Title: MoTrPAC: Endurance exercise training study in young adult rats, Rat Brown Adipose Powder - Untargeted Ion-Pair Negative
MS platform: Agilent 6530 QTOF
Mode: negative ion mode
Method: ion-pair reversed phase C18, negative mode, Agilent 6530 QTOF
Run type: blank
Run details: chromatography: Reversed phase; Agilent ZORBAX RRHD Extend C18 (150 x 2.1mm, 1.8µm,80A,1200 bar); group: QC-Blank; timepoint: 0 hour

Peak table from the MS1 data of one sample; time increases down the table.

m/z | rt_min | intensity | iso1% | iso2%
585.024 | 13.43 | 3.4e3 | - | -
507.010 | 13.43 | 3.3e3 | - | -
652.037 | 13.43 | 2.6e3 | - | -
646.035 | 13.43 | 2.5e3 | - | -
730.049 | 13.43 | 2.5e3 | - | -
638.037 | 13.43 | 2.4e3 | - | -
582.026 | 13.43 | 2.3e3 | - | -
475.004 | 13.43 | 2.2e3 | - | -
451.006 | 13.43 | 2.2e3 | - | -
584.026 | 13.43 | 2.2e3 | - | -
680.043 | 13.43 | 2.1e3 | - | -
131.945 | 13.43 | 2.0e3 | - | -
529.065 | 13.43 | 1.9e3 | - | -
893.063 | 13.43 | 1.7e3 | 83 | -
925.056 | 13.43 | 1.6e3 | - | -
808.045 | 13.43 | 1.5e3 | - | -
520.017 | 13.43 | 1.4e3 | - | -
567.016 | 13.44 | 3.7e3 | - | -
685.037 | 13.44 | 3.5e3 | - | -
589.025 | 13.44 | 3.3e3 | - | -
664.031 | 13.44 | 3.0e3 | - | -
847.052 | 13.44 | 2.8e3 | - | -
674.047 | 13.44 | 2.3e3 | - | -
431.001 | 13.44 | 2.3e3 | - | -
467.007 | 13.44 | 2.1e3 | - | -
594.026 | 13.44 | 2.1e3 | - | -
844.064 | 13.44 | 1.5e3 | - | -
573.017 | 13.46 | 3.8e3 | - | -
767.043 | 13.46 | 3.8e3 | - | -
823.047 | 13.46 | 3.5e3 | - | -
603.022 | 13.46 | 3.3e3 | 51 | -
845.055 | 13.46 | 2.7e3 | - | -
666.038 | 13.46 | 2.6e3 | - | -
610.036 | 13.46 | 2.4e3 | - | -
455.009 | 13.46 | 2.1e3 | - | -
899.050 | 13.46 | 1.9e3 | - | -
903.061 | 13.46 | 1.9e3 | - | -
748.042 | 13.46 | 1.8e3 | - | -
891.065 | 13.46 | 1.5e3 | - | -
907.058 | 13.46 | 1.5e3 | - | -
560.026 | 13.46 | 1.4e3 | - | -
362.228 | 13.46 | 1.4e3 | - | -
1039.230 | 13.46 | 1.3e3 | - | -
435.001 | 13.46 | 1.3e3 | - | -
923.068 | 13.46 | 1.2e3 | - | -
723.037 | 13.48 | 3.9e3 | - | -
671.035 | 13.48 | 3.8e3 | - | -
811.050 | 13.48 | 3.5e3 | - | -
539.018 | 13.48 | 2.8e3 | - | -
879.056 | 13.48 | 2.4e3 | - | -
688.040 | 13.48 | 2.4e3 | - | -
883.054 | 13.48 | 2.1e3 | - | -
862.059 | 13.48 | 2.0e3 | - | -
877.069 | 13.48 | 1.7e3 | - | -
585.329 | 13.48 | 1.5e3 | - | -
917.048 | 13.48 | 1.4e3 | - | -
540.013 | 13.48 | 1.3e3 | - | -
599.021 | 13.49 | 3.8e3 | - | -
813.047 | 13.49 | 3.3e3 | - | -
829.050 | 13.49 | 3.2e3 | - | -
849.053 | 13.49 | 3.0e3 | - | -
869.062 | 13.49 | 2.9e3 | - | -
692.042 | 13.49 | 2.9e3 | - | -
682.027 | 13.49 | 2.9e3 | - | -
632.026 | 13.49 | 2.9e3 | - | -
624.033 | 13.49 | 2.7e3 | - | -
596.026 | 13.49 | 2.4e3 | - | -
608.035 | 13.49 | 2.4e3 | - | -
680.033 | 13.49 | 2.4e3 | - | -
865.054 | 13.49 | 2.2e3 | - | -
463.007 | 13.49 | 1.9e3 | - | -
834.050 | 13.49 | 1.9e3 | - | -
590.023 | 13.49 | 1.7e3 | - | -
887.064 | 13.49 | 1.6e3 | - | -
795.040 | 13.51 | 3.8e3 | - | -
801.046 | 13.51 | 3.5e3 | - | -
815.048 | 13.51 | 3.0e3 | - | -
837.051 | 13.51 | 3.0e3 | - | -
642.042 | 13.51 | 2.9e3 | - | -
839.046 | 13.51 | 2.9e3 | - | -
545.011 | 13.51 | 2.9e3 | - | -
714.043 | 13.51 | 2.8e3 | - | -
851.058 | 13.51 | 2.7e3 | - | -
863.065 | 13.51 | 2.5e3 | - | -
871.051 | 13.51 | 2.3e3 | - | -
576.032 | 13.51 | 1.9e3 | - | -
782.042 | 13.51 | 1.8e3 | - | -
929.062 | 13.51 | 1.5e3 | - | -
939.054 | 13.51 | 1.3e3 | - | -
785.045 | 13.53 | 3.8e3 | - | -
649.027 | 13.53 | 3.7e3 | - | -
817.046 | 13.53 | 3.6e3 | 53 | -
704.044 | 13.53 | 2.8e3 | - | -
839.056 | 13.53 | 2.6e3 | - | -
855.057 | 13.53 | 2.4e3 | - | -
883.061 | 13.53 | 2.2e3 | - | -
636.038 | 13.53 | 2.0e3 | - | -
842.054 | 13.53 | 1.9e3 | - | -
481.001 | 13.53 | 1.8e3 | - | -
566.025 | 13.53 | 1.7e3 | - | -
895.067 | 13.53 | 1.6e3 | - | -
927.072 | 13.53 | 1.6e3 | - | -
880.062 | 13.53 | 1.4e3 | - | -
878.073 | 13.53 | 1.4e3 | - | -
985.005 | 13.53 | 1.3e3 | - | -
789.041 | 13.54 | 3.6e3 | - | -
749.042 | 13.54 | 3.6e3 | - | -
819.059 | 13.54 | 3.2e3 | - | -
553.013 | 13.54 | 2.8e3 | 54 | -
660.041 | 13.54 | 2.7e3 | - | -
686.051 | 13.54 | 2.2e3 | - | -
768.046 | 13.54 | 2.1e3 | - | -
824.052 | 13.54 | 1.8e3 | - | -
442.997 | 13.54 | 1.8e3 | - | -
532.016 | 13.54 | 1.5e3 | - | -
874.068 | 13.54 | 1.4e3 | - | -
954.253 | 13.54 | 1.3e3 | - | -
562.022 | 13.54 | 1.2e3 | - | -
807.045 | 13.56 | 3.8e3 | - | -
577.019 | 13.56 | 3.0e3 | - | -
831.054 | 13.56 | 3.0e3 | - | -
519.009 | 13.56 | 2.9e3 | 42 | -
843.051 | 13.56 | 2.7e3 | - | -
59.597 | 13.56 | 2.7e3 | - | -
515.011 | 13.56 | 2.6e3 | - | -
59.559 | 13.56 | 2.6e3 | - | -
718.042 | 13.56 | 2.3e3 | - | -
714.035 | 13.56 | 2.3e3 | - | -
778.047 | 13.56 | 2.2e3 | - | -
491.002 | 13.56 | 2.1e3 | - | -
449.003 | 13.56 | 2.1e3 | - | -
469.005 | 13.56 | 1.9e3 | - | -
556.010 | 13.56 | 1.6e3 | - | -
161.913 | 13.56 | 1.6e3 | - | -
416.277 | 13.56 | 1.5e3 | - | -
60.421 | 13.56 | 1.5e3 | - | -
775.044 | 13.58 | 3.9e3 | - | -
680.041 | 13.58 | 3.2e3 | - | -
833.051 | 13.58 | 3.1e3 | - | -
821.050 | 13.58 | 2.9e3 | 70 | -
684.038 | 13.58 | 2.8e3 | - | -
750.056 | 13.58 | 2.8e3 | - | -
626.034 | 13.58 | 2.6e3 | - | -
764.048 | 13.58 | 2.4e3 | - | -
59.637 | 13.58 | 2.1e3 | - | -
463.001 | 13.58 | 2.1e3 | - | -
618.022 | 13.58 | 2.0e3 | - | -
59.519 | 13.58 | 2.0e3 | - | -
471.005 | 13.58 | 2.0e3 | - | -
550.012 | 13.58 | 2.0e3 | - | -
901.065 | 13.58 | 1.9e3 | - | -
905.059 | 13.58 | 1.9e3 | - | -
872.053 | 13.58 | 1.6e3 | - | -
59.480 | 13.58 | 1.5e3 | - | -
793.045 | 13.59 | 3.7e3 | 60 | 88
571.015 | 13.59 | 3.5e3 | - | -
835.051 | 13.59 | 3.4e3 | 54 | -
724.042 | 13.59 | 2.9e3 | - | -
740.044 | 13.59 | 2.7e3 | - | -
674.046 | 13.59 | 2.5e3 | - | -
708.042 | 13.59 | 2.5e3 | - | -
672.043 | 13.59 | 2.3e3 | - | -
828.062 | 13.59 | 2.1e3 | - | -
447.134 | 13.59 | 1.9e3 | - | -
846.063 | 13.59 | 1.9e3 | - | -
598.027 | 13.59 | 1.8e3 | - | -
830.054 | 13.59 | 1.7e3 | - | -
59.676 | 13.59 | 1.7e3 | - | -
913.058 | 13.59 | 1.6e3 | - | -
458.995 | 13.59 | 1.5e3 | - | -
947.058 | 13.59 | 1.4e3 | - | -
59.716 | 13.59 | 1.3e3 | - | -
896.067 | 13.59 | 1.3e3 | - | -
923.078 | 13.59 | 1.3e3 | - | -
797.051 | 13.61 | 3.9e3 | 62 | -
705.037 | 13.61 | 3.8e3 | - | -
717.028 | 13.61 | 3.5e3 | - | -
685.036 | 13.61 | 3.2e3 | - | -
724.049 | 13.61 | 2.6e3 | - | -
670.041 | 13.61 | 2.6e3 | - | -
841.056 | 13.61 | 2.6e3 | - | -
644.029 | 13.61 | 2.5e3 | - | -
748.046 | 13.61 | 2.4e3 | - | -
688.044 | 13.61 | 2.4e3 | - | -
768.053 | 13.61 | 2.3e3 | - | -
840.052 | 13.61 | 2.0e3 | - | -
664.355 | 13.61 | 2.0e3 | - | -
832.067 | 13.61 | 2.0e3 | - | -
814.056 | 13.61 | 1.9e3 | - | -
871.062 | 13.61 | 1.8e3 | - | -
856.061 | 13.61 | 1.7e3 | - | -
479.012 | 13.61 | 1.6e3 | - | -
60.461 | 13.61 | 1.5e3 | - | -
918.071 | 13.61 | 1.3e3 | - | -
809.045 | 13.63 | 3.8e3 | - | -
786.057 | 13.63 | 3.1e3 | - | -
742.041 | 13.63 | 2.9e3 | - | -
694.042 | 13.63 | 2.9e3 | - | -
710.043 | 13.63 | 2.8e3 | - | -
658.040 | 13.63 | 2.8e3 | - | -
